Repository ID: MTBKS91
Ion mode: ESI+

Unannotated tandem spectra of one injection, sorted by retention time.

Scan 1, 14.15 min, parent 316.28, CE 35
• [106.07,100]
• [255.27,72]
• [298.31,23]

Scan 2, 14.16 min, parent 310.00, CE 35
• [177.12,7]
• [201.95,9]
• [203.99,18]
• [244.07,25]
• [246.09,56]
• [247.12,9]
• [267.95,56]
• [282.01,100]
• [291.19,8]
• [292.18,25]

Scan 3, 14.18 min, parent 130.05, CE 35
• [83.99,100]

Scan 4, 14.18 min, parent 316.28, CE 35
• [106.06,100]
• [254.65,5]
• [255.28,68]
• [298.30,21]
• [299.14,4]

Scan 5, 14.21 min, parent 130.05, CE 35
• [84.02,100]

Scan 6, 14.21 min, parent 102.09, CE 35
• [60.07,43]
• [60.88,17]
• [75.06,16]
• [81.84,100]
• [82.58,98]
• [85.04,28]
• [85.99,93]
• [91.04,36]
• [91.78,18]

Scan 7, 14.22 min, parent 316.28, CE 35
• [106.11,100]
• [254.55,6]
• [255.28,71]
• [298.29,25]
• [299.03,4]

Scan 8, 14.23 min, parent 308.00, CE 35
• [175.01,10]
• [180.11,5]
• [202.03,32]
• [208.26,11]
• [209.20,9]
• [244.03,93]
• [245.01,11]
• [265.95,52]
• [279.99,100]
• [290.20,4]

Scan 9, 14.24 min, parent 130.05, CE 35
• [83.97,100]

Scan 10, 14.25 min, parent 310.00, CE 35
• [177.09,7]
• [201.99,12]
• [204.07,20]
• [244.04,27]
• [245.31,8]
• [246.10,55]
• [247.09,7]
• [267.96,54]
• [282.00,100]
• [292.17,35]

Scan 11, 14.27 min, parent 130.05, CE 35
• [83.99,100]

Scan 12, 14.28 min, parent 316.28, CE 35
• [106.13,100]
• [255.17,88]
• [298.30,29]
• [299.05,5]
